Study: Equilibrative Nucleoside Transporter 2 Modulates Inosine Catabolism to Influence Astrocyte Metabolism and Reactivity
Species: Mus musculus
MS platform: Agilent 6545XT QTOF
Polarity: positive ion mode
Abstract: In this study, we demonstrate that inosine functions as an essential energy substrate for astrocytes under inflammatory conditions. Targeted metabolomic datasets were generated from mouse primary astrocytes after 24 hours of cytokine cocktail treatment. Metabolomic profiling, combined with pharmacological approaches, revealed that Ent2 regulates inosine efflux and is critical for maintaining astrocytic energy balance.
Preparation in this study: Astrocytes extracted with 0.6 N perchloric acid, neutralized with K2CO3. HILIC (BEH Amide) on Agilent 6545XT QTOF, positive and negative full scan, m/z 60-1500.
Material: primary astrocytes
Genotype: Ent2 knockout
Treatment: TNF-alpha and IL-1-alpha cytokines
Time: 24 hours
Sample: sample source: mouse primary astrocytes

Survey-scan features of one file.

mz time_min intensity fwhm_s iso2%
56.049 2.18 2.2e3 6 -
140.016 2.18 2.1e3 5 -
170.044 2.18 1.7e3 6 -
203.049 2.19 1.4e5 5 2
201.087 2.19 4.5e4 4 -
100.022 2.19 4.2e4 5 4
146.027 2.19 2.3e4 5 3
225.030 2.19 1.8e4 4 4
99.055 2.19 1.2e4 5 -
58.995 2.19 4.6e3 5 -
223.068 2.19 4.5e3 5 -
144.065 2.19 3.6e3 6 -
103.054 2.19 3.2e3 7 -
155.082 2.19 3.0e3 6 -
315.111 2.19 1.9e3 6 -
86.990 2.19 1.8e3 5 -
185.074 2.20 1.1e4 7 -
232.154 2.20 4.9e3 9 -
166.086 2.20 4.1e3 7 -
187.089 2.20 3.0e3 7 -
216.116 2.20 2.1e3 7 -
70.065 2.20 1.7e3 8 -
273.175 2.21 1.3e5 7 3
120.081 2.21 3.7e4 6 -
230.132 2.21 1.7e4 7 -
187.071 2.23 4.3e3 8 -
138.091 2.23 4.4e3 46 -
334.052 2.24 2.9e4 4 5
188.070 2.24 9.5e3 6 -
159.091 2.24 4.1e3 7 -
356.034 2.24 3.6e3 4 -
152.057 2.26 1.6e4 9 -
271.086 2.27 8.7e3 4 5
110.071 2.27 2.3e3 7 -
182.055 2.28 4.5e3 4 -
200.095 2.28 1.7e3 17 -
357.133 2.30 6.1e3 9 -
291.070 2.30 4.0e3 12 -
154.133 2.31 4.1e3 10 -
379.115 2.33 4.7e3 9 -
